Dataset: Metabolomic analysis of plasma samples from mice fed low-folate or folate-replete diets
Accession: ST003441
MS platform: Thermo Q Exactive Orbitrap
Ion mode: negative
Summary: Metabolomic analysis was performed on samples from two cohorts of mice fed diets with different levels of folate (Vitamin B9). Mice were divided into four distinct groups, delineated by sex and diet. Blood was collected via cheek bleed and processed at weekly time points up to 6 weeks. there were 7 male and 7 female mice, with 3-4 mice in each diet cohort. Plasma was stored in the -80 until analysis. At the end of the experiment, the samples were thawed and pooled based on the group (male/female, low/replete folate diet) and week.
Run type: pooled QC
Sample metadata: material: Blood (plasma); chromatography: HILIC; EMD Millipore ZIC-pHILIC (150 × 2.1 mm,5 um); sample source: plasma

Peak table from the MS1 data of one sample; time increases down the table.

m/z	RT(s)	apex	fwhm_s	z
194.083	588	2.0e4	26	-
167.072	588	1.8e4	19	-
302.929	588	1.8e4	21	-
219.187	588	1.7e4	13	-
155.002	588	1.6e4	10	-
279.000	589	3.8e4	14	-
279.998	589	3.1e4	14	-
269.213	589	1.9e4	18	-
382.101	590	3.4e4	10	-
214.914	590	2.4e4	23	-
269.104	590	2.3e4	66	-
239.112	590	1.8e4	10	-
305.177	590	1.7e4	8	-
221.083	591	2.5e4	152	-
113.000	591	2.0e4	17	-
194.119	591	2.0e4	18	-
280.006	591	1.9e4	8	-
95.005	591	1.9e4	43	-
197.082	591	1.7e4	23	-
227.129	591	1.7e4	17	-
301.114	593	6.9e4	11	-
273.993	593	2.2e4	6	-
266.067	593	1.8e4	7	-
196.098	593	1.6e4	24	-
102.056	594	7.8e4	14	-
151.057	594	7.1e4	10	-
191.057	594	6.2e4	98	-
320.012	594	3.0e4	12	-
343.125	594	2.3e4	6	-
326.026	594	2.3e4	7	-
184.098	594	2.0e4	51	-
201.041	594	1.7e4	14	-
397.990	595	1.0e5	10	1
426.032	595	9.7e4	12	-
125.900	595	9.2e4	5	-
404.003	595	7.7e4	8	-
312.900	595	7.4e4	85	-
147.043	595	5.7e4	11	-
208.021	595	4.9e4	10	-
385.177	595	4.3e4	13	-
107.067	595	3.5e4	10	-
412.075	595	2.8e4	82	-
235.922	595	2.7e4	67	-
318.010	595	2.4e4	11	-
370.037	595	2.2e4	6	-
144.046	595	2.1e4	13	-
236.063	596	1.4e5	13	-
306.077	596	1.2e5	50	-
371.167	596	8.9e4	10	-
302.035	596	8.0e4	12	-
196.867	596	4.9e4	233	-
212.045	596	3.7e4	10	-
175.955	596	3.4e4	111	-
230.047	596	3.3e4	11	-
214.035	596	3.2e4	11	-
252.037	596	2.5e4	11	-
214.069	596	2.1e4	10	-
132.080	596	1.9e4	7	-
244.120	596	1.9e4	10	-
242.104	596	1.8e4	51	-
207.051	596	1.8e4	8	-
485.998	596	1.8e4	6	-
408.022	597	5.2e4	12	-
349.185	597	4.1e4	6	-
205.072	597	3.7e4	96	-
157.062	597	3.0e4	17	-
363.133	597	2.8e4	12	-
385.115	597	2.5e4	10	-
175.086	597	2.2e4	7	-
309.081	597	2.2e4	45	-
342.028	597	2.1e4	8	-
172.969	597	2.0e4	42	-
97.030	597	1.9e4	19	-
288.950	597	1.6e4	23	-
280.237	597	1.6e4	10	-
305.995	597	1.6e4	8	-
247.094	599	7.9e4	11	-
130.051	599	6.8e4	12	-
254.061	599	4.1e4	13	-
156.031	599	2.2e4	25	-
162.049	599	2.1e4	19	-
295.889	599	1.9e4	30	-
455.999	599	1.7e4	6	-
241.072	599	1.7e4	31	-
172.918	599	1.6e4	8	-
303.234	599	1.6e4	25	-
189.041	600	3.6e4	107	-
300.050	600	2.9e4	10	-
275.936	601	3.7e4	124	-
283.105	601	3.7e4	8	-
267.073	601	3.4e4	18	-
240.144	601	1.9e4	27	-
125.900	602	1.0e5	19	-
182.044	602	4.4e4	10	-
203.093	602	2.3e4	22	-
305.177	602	2.1e4	32	-
210.114	602	2.1e4	15	-
327.986	602	2.0e4	14	-
140.011	602	1.8e4	33	-
126.019	602	1.6e4	20	-
142.051	603	5.5e4	22	-
352.859	603	4.0e4	47	-
72.970	603	1.6e4	8	-
92.048	605	6.0e4	12	-
388.984	605	5.7e4	11	-
119.017	605	3.4e4	8	-
154.013	605	3.2e4	10	-
489.068	605	3.0e4	37	-
466.962	605	2.4e4	10	-
167.072	605	2.1e4	7	-
245.067	605	2.0e4	12	-
233.844	605	1.9e4	19	-
281.903	605	1.8e4	23	-
167.054	605	1.7e4	7	-
436.830	605	1.7e4	10	-
174.963	606	1.0e5	166	-
159.023	606	9.8e4	11	-
338.896	606	5.4e4	92	-
136.038	606	5.3e4	12	-
199.016	606	3.5e4	12	-
269.213	606	2.0e4	74	-
149.061	606	1.9e4	26	-
166.958	606	1.7e4	16	-
309.102	606	1.7e4	11	-
82.961	606	1.5e4	10	-
238.901	607	2.2e4	56	-
316.913	607	1.5e4	19	-
383.974	608	2.1e4	10	-
139.045	608	1.7e4	7	-
74.994	609	5.8e4	497	-
259.921	609	5.6e4	176	-
192.989	609	2.4e4	7	-
135.971	609	2.0e4	14	-
376.880	609	1.8e4	14	-
125.098	609	1.6e4	19	-
126.905	609	1.6e4	12	-
139.015	609	1.5e4	19	-
173.010	611	7.8e4	11	-
229.013	611	5.8e4	12	-
392.885	611	3.1e4	10	-
185.119	611	2.9e4	153	-
273.884	611	2.8e4	26	-
192.912	611	2.5e4	18	-
268.087	611	2.2e4	10	-
116.080	611	2.0e4	19	-
407.903	611	2.0e4	42	-
386.183	611	1.9e4	32	-
181.062	611	1.8e4	39	-
371.869	612	6.9e4	61	-
374.875	612	3.9e4	10	-
237.930	612	3.9e4	11	-
78.959	612	3.1e4	20	-
332.918	612	2.4e4	7	-
419.012	612	2.1e4	19	-
289.909	612	2.0e4	16	-
498.833	612	2.0e4	34	-
154.051	612	1.8e4	24	-
296.897	613	1.3e5	10	-
80.975	613	1.1e5	11	-
314.907	613	6.7e4	10	-
372.867	613	4.6e4	66	-
164.057	613	4.6e4	18	-
297.896	613	2.4e4	8	-
326.962	613	2.4e4	7	-
238.927	613	2.3e4	8	-
217.084	613	2.1e4	10	-
262.920	614	1.7e4	19	-
220.888	614	1.5e4	14	-
102.020	614	1.5e4	11	-
380.907	615	2.9e4	168	-
336.870	615	2.1e4	25	-
194.119	615	1.9e4	22	-
297.244	615	1.6e4	11	-
74.025	615	1.5e4	14	-
272.019	617	2.4e4	160	-
356.905	617	2.1e4	11	-
244.120	617	1.6e4	10	-
311.902	618	1.1e5	68	-
545.119	618	2.8e4	48	-
360.878	618	2.5e4	56	-
318.070	618	2.1e4	6	-
219.088	618	1.9e4	18	-
334.897	618	1.8e4	37	-
421.855	618	1.7e4	17	-
245.104	618	1.7e4	25	-
321.896	618	1.7e4	18	-
256.095	618	1.6e4	7	-
294.889	619	1.3e5	68	-
125.900	619	9.9e4	6	-
274.881	619	5.1e4	49	-
176.930	619	3.9e4	86	-
166.015	619	3.4e4	11	-
366.887	619	2.9e4	29	-
412.826	619	2.7e4	49	-
242.962	619	2.6e4	145	-
139.077	619	2.2e4	41	-
260.929	619	2.0e4	50	-
226.109	619	2.0e4	36	-
149.061	619	1.9e4	6	-
152.072	619	1.7e4	8	-
220.808	619	1.6e4	14	-
268.909	619	1.5e4	20	-
296.087	620	7.5e4	11	-
203.068	620	4.1e4	11	-
185.057	620	3.8e4	12	-
357.105	620	2.5e4	14	-
214.915	620	2.1e4	34	-
395.870	620	1.8e4	11	-
210.029	621	3.4e4	11	-
360.889	621	3.0e4	94	-
250.907	621	2.0e4	36	-
432.849	621	1.9e4	25	-
251.166	621	1.9e4	43	-
140.966	623	6.4e4	161	-
172.951	623	5.5e4	54	-
154.941	623	2.8e4	59	-
299.914	623	2.7e4	140	-
392.865	623	2.3e4	11	-
175.025	624	6.2e4	11	-
398.874	624	5.4e4	96	-
357.885	624	4.0e4	81	-
222.008	624	2.6e4	8	-
243.099	624	2.1e4	13	-
126.905	624	1.7e4	12	-
210.078	624	1.6e4	19	-
303.132	625	6.5e4	12	-
312.012	625	6.0e4	94	-
436.830	625	2.4e4	10	-
508.814	625	1.8e4	7	-
437.858	625	1.8e4	7	-
135.971	625	1.8e4	13	-
350.871	625	1.7e4	12	-
295.889	625	1.7e4	30	-
188.940	626	1.3e5	165	-
276.932	626	1.1e5	170	-
172.966	626	4.6e4	86	-
172.965	626	3.7e4	82	-
377.984	626	3.3e4	38	-
310.879	626	3.2e4	71	-
251.004	626	3.0e4	16	-
252.931	626	2.4e4	48	-
190.931	626	2.2e4	57	-
221.119	626	2.0e4	22	-
268.072	626	2.0e4	60	-
274.926	626	1.8e4	48	-
438.867	626	1.7e4	14	-
134.974	627	1.4e5	163	-
125.900	627	1.1e5	16	-
172.951	627	5.0e4	74	-
297.918	627	3.5e4	143	-
152.972	627	3.5e4	98	-
414.847	627	2.5e4	135	-
195.940	627	2.5e4	108	-
381.204	627	2.3e4	26	-
381.863	627	2.3e4	24	-
211.135	627	2.1e4	50	-
253.218	627	1.9e4	33	-
197.959	629	5.6e4	465	-
262.909	629	5.4e4	66	-
156.952	629	4.9e4	172	-
177.041	629	4.3e4	98	-
260.024	629	3.3e4	13	-
196.937	629	2.4e4	73	-
241.218	629	2.1e4	30	-
166.958	629	2.0e4	45	-
194.083	629	1.7e4	55	-
337.899	630	7.9e4	142	-
260.919	630	3.8e4	115	-
222.927	630	3.0e4	57	-
172.930	630	3.0e4	149	-
327.986	630	2.5e4	18	-
416.873	630	2.4e4	55	-
372.972	630	2.3e4	20	-
125.061	630	2.1e4	57	-
364.986	630	2.1e4	10	-
278.929	630	1.9e4	57	-
521.941	630	1.8e4	13	-
376.880	630	1.8e4	26	-
232.937	630	1.8e4	12	-
167.054	630	1.7e4	16	-
518.808	630	1.7e4	12	-
134.961	631	6.3e4	157	-
458.841	631	4.0e4	75	-
281.903	631	2.1e4	37	-
94.956	631	2.0e4	107	-
172.918	631	2.0e4	41	-
149.061	631	1.7e4	17	-
330.010	631	1.7e4	20	-
107.934	632	7.6e4	257	-
380.864	632	6.9e4	90	-
253.051	632	4.7e4	8	-
150.939	632	4.4e4	99	-
460.974	632	3.0e4	14	-
389.986	632	2.9e4	14	-
294.994	632	2.2e4	23	-
140.036	632	2.1e4	14	-
280.918	632	2.0e4	12	-
442.963	633	1.1e5	17	1
209.031	633	1.0e5	20	-
390.982	633	1.0e5	19	-
136.937	633	5.2e4	90	-
468.960	633	4.0e4	18	-
216.923	633	3.6e4	65	-
298.025	633	3.3e4	13	-
284.975	633	3.2e4	20	-
188.987	633	2.9e4	20	-
168.949	633	2.4e4	63	-
219.941	633	2.2e4	162	-
385.064	633	2.1e4	26	-
336.870	633	2.0e4	14	-
204.914	634	1.1e5	165	-
320.897	634	9.0e4	165	-
520.940	634	6.0e4	16	-
99.009	634	5.8e4	28	-
420.856	634	5.1e4	62	-
436.859	634	4.5e4	65	-
83.014	634	2.8e4	16	-
277.932	634	2.5e4	105	-
274.003	634	2.3e4	17	-
150.057	634	2.0e4	31	-
408.993	634	2.0e4	18	-
111.009	636	8.6e4	19	-
243.024	636	4.6e4	14	-
120.013	636	3.1e4	12	-
282.108	636	2.0e4	12	-
82.030	636	1.7e4	7	-
173.020	636	1.6e4	14	-
233.078	637	5.8e4	12	-
265.006	637	2.0e4	10	-
558.802	637	1.9e4	18	-
131.072	637	1.8e4	50	-
99.020	637	1.8e4	19	-
160.026	637	1.6e4	14	-
247.031	638	1.2e5	14	-
269.013	638	4.6e4	12	-
260.125	638	4.3e4	13	-
94.984	638	4.0e4	41	-
145.020	638	2.3e4	8	-
144.046	638	2.0e4	48	-
256.915	638	1.7e4	39	-
144.031	638	1.5e4	8	-
153.031	638	1.5e4	7	-
260.999	639	1.3e5	13	-
244.906	639	6.6e4	142	-
392.865	639	2.5e4	19	-
344.977	640	1.0e5	12	-
422.954	640	4.1e4	11	-
206.989	640	3.1e4	10	-
356.905	640	2.0e4	23	-
154.051	640	1.6e4	20	-
257.925	642	8.5e4	172	-
166.997	642	6.1e4	10	-
150.031	642	5.7e4	12	-
279.907	642	3.1e4	96	-
172.970	642	2.2e4	14	-
164.984	642	1.8e4	20	-
326.966	642	1.7e4	8	-
124.020	642	1.6e4	10	-
140.036	642	1.6e4	6	-
474.935	643	1.1e5	14	1
343.981	643	2.6e4	13	-
470.010	643	2.5e4	54	-
140.012	643	2.4e4	8	-
552.912	643	2.3e4	11	-
496.826	643	2.1e4	8	-
203.093	643	1.6e4	16	-
280.904	644	9.4e4	166	-
102.028	644	6.3e4	12	-
181.959	644	1.8e4	20	-
125.098	644	1.8e4	26	-
298.914	645	1.3e5	166	-
125.900	645	8.6e4	10	-
274.141	645	5.2e4	13	-
290.030	645	3.4e4	92	-
210.914	645	3.4e4	102	-
296.124	645	3.3e4	10	-
178.935	645	3.0e4	165	-
261.029	645	1.9e4	7	-
381.863	645	1.7e4	11	-
256.903	645	1.7e4	29	-
438.867	645	1.5e4	17	-
122.968	646	1.2e5	171	-
156.956	646	1.0e5	142	-
206.047	646	9.0e4	172	-
234.933	646	5.3e4	45	-
254.907	646	3.7e4	141	-
229.012	646	3.5e4	17	-
260.089	646	2.7e4	10	-
259.013	646	2.2e4	13	-
383.985	646	2.1e4	8	-
228.916	646	2.0e4	35	-
158.977	646	1.6e4	13	-
222.916	648	1.1e5	147	-
206.950	648	6.2e4	75	-
246.930	648	6.2e4	69	-
359.881	648	3.6e4	105	-
379.867	648	1.9e4	11	-
196.098	648	1.7e4	13	-
180.959	649	9.8e4	146	-
120.997	649	3.0e4	228	-
